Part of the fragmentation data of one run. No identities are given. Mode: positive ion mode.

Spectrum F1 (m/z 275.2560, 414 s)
107.071(65)
195.770(23)
206.066(8)
250.826(8)
273.074(32)
273.138(58)
273.176(100)

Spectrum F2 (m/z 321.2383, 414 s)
99.079(8)
113.093(12)
151.090(13)
249.253(8)
260.979(10)
261.220(8)
263.202(7)
283.744(11)
319.148(3)
319.225(17)
321.239(100)

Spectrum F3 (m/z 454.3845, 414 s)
134.090(21)
189.163(21)
226.950(27)
297.247(30)
324.884(22)
339.920(26)
385.166(24)
385.197(27)
386.170(25)
389.443(22)
390.296(19)
414.220(21)
451.267(33)
454.384(100)

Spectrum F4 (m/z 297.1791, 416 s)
98.902(19)
137.136(23)
214.002(20)
218.744(20)
221.188(25)
233.969(17)
237.225(19)
263.247(18)
268.251(22)
271.121(16)
283.258(20)
295.127(24)
295.233(19)
297.183(100)

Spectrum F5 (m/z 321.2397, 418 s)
113.101(15)
133.103(11)
183.833(14)
247.239(9)
254.286(12)
260.173(16)
263.188(17)
292.319(14)
298.174(10)
299.885(18)
300.243(13)
317.922(11)
319.297(11)
321.238(100)

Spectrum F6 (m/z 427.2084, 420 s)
105.036(2)
142.937(4)
231.870(2)
276.337(2)
283.198(2)
336.831(2)
342.005(2)
351.149(2)
361.227(2)
365.190(2)
395.841(2)
425.213(18)
425.291(2)
427.211(100)

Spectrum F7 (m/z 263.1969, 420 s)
95.080(22)
149.156(25)
149.984(18)
221.823(28)
236.754(21)
236.830(7)
241.147(27)
259.121(17)
261.102(12)
261.138(14)
263.196(100)

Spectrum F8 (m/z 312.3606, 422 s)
205.196(28)
217.199(24)
225.036(27)
227.235(22)
245.157(27)
246.115(35)
249.049(18)
269.246(32)
273.176(23)
279.173(19)
309.131(24)
309.204(17)
310.255(31)
312.364(100)

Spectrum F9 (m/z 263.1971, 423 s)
91.052(41)
108.970(30)
128.950(36)
140.001(9)
152.141(39)
180.986(45)
219.086(49)
222.956(28)
223.098(33)
261.130(100)

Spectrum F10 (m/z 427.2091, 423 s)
184.889(6)
190.034(6)
226.950(7)
280.838(6)
297.172(6)
354.318(8)
357.220(6)
364.065(7)
385.076(9)
424.282(6)
425.211(15)
425.291(7)
425.340(6)
427.210(100)

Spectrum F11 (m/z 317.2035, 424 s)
99.083(9)
113.945(10)
194.872(7)
207.214(6)
227.244(6)
245.107(6)
252.310(6)
271.183(10)
271.209(7)
273.179(7)
297.168(7)
301.179(6)
303.303(8)
317.205(100)

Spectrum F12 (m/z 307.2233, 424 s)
133.094(16)
141.129(14)
157.018(16)
170.104(13)
213.068(10)
241.032(10)
259.243(14)
294.194(14)
300.768(12)
304.893(12)
305.126(12)
305.179(16)
305.244(17)
307.223(100)

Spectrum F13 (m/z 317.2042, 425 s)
90.976(15)
135.064(12)
149.054(24)
199.039(13)
220.047(11)
228.238(12)
256.096(17)
257.185(16)
273.186(14)
277.224(13)
279.163(18)
311.181(13)
315.228(11)
317.204(100)

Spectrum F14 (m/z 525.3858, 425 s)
77.110(20)
241.132(25)
248.123(21)
259.128(20)
271.193(20)
283.255(20)
285.181(100)
286.183(32)
324.902(21)
331.164(27)
453.177(20)
505.321(24)
522.306(50)
523.449(26)

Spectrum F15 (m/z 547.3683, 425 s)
123.039(36)
218.886(34)
234.161(37)
270.282(49)
271.272(36)
285.177(48)
305.258(34)
318.960(34)
529.646(37)
544.325(100)
544.820(93)
545.332(48)
545.377(49)
547.374(96)

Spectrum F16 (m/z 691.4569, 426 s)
226.952(23)
271.195(15)
286.184(13)
441.254(14)
626.124(14)
626.991(14)
634.850(14)
636.842(16)
655.893(14)
674.346(21)
683.437(17)
688.425(15)
689.451(15)
691.460(100)

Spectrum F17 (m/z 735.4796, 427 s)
191.010(45)
298.213(47)
304.137(48)
472.240(100)
606.303(49)
662.629(51)
664.367(51)
710.390(56)
710.432(50)
727.219(62)
732.478(59)
733.423(45)
733.469(44)
735.484(80)

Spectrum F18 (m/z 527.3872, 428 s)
207.094(20)
273.179(30)
299.183(18)
369.303(19)
384.870(25)
385.256(18)
459.188(18)
471.234(38)
495.797(20)
505.666(20)
524.323(42)
525.352(43)
525.851(92)
527.393(100)

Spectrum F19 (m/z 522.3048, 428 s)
160.971(31)
273.175(30)
285.170(28)
289.242(27)
291.263(27)
302.185(26)
305.151(31)
365.225(26)
391.280(26)
403.268(27)
405.257(27)
511.312(29)
519.310(29)
522.308(100)

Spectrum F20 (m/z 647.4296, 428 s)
108.937(73)
121.102(47)
127.110(43)
325.125(45)
397.291(52)
491.251(43)
555.294(45)
578.403(43)
582.262(66)
591.370(48)
606.013(55)
624.024(53)
645.895(44)
647.429(100)

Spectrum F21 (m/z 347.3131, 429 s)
151.094(66)
155.178(50)
211.233(36)
259.262(38)
285.172(41)
294.028(29)
303.179(80)
304.265(44)
307.230(30)
309.250(41)
325.060(24)
345.215(41)
345.245(100)
347.309(52)

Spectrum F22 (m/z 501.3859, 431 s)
101.948(5)
213.216(4)
214.194(4)
219.127(5)
224.895(4)
273.130(4)
273.180(100)
273.341(4)
274.181(17)
275.188(5)
347.311(4)
358.297(4)
367.189(5)
435.168(6)

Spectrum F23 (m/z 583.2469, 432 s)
142.939(17)
165.167(13)
187.146(14)
212.247(18)
264.982(15)
270.279(40)
271.287(15)
366.272(14)
515.267(100)
516.266(22)
517.237(20)
517.271(15)
549.647(18)
581.398(18)

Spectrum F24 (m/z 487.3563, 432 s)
142.102(16)
211.207(22)
269.129(12)
269.985(21)
281.242(14)
391.347(14)
392.265(13)
393.287(16)
393.358(13)
438.215(18)
449.334(15)
453.287(23)
485.105(13)
487.361(100)

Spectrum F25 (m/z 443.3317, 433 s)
162.967(8)
206.939(10)
279.209(8)
310.725(10)
324.221(8)
333.217(7)
358.885(14)
361.177(8)
374.249(7)
377.270(12)
382.117(9)
398.188(10)
418.020(8)
443.328(100)

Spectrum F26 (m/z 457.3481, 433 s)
228.939(23)
229.214(20)
263.190(22)
282.257(22)
349.432(29)
391.284(24)
397.203(29)
415.286(20)
439.106(29)
455.166(22)
455.284(32)
455.300(23)
455.337(29)
457.347(100)

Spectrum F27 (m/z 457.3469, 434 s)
219.210(15)
274.065(12)
289.811(11)
293.086(11)
323.194(12)
330.936(21)
337.821(13)
356.897(13)
368.358(11)
375.154(9)
392.198(14)
397.192(13)
431.272(14)
457.348(100)

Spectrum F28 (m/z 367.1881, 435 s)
133.103(10)
142.941(12)
205.190(11)
220.216(16)
230.801(15)
295.777(12)
299.193(11)
301.227(12)
303.245(12)
318.200(11)
327.988(9)
365.139(19)
365.269(25)
367.188(100)

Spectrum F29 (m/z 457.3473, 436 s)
135.053(62)
152.055(98)
166.056(64)
180.149(90)
226.944(62)
276.188(72)
323.200(86)
324.196(66)
345.233(66)
387.168(68)
413.245(72)
423.106(86)
450.651(100)
455.323(70)

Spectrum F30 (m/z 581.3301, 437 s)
202.882(6)
284.176(7)
361.279(7)
362.927(6)
426.905(5)
441.160(6)
501.101(5)
501.371(100)
501.854(6)
502.375(40)
503.380(19)
504.381(6)
533.651(8)
578.382(6)

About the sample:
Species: Homo sapiens
MS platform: maXis
Preparation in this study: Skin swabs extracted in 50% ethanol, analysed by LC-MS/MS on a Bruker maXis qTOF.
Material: facial skin swab
Time: day 7
Project: 3D molecular analysis of skin surface Time Course -man-Face. MS/MS Data
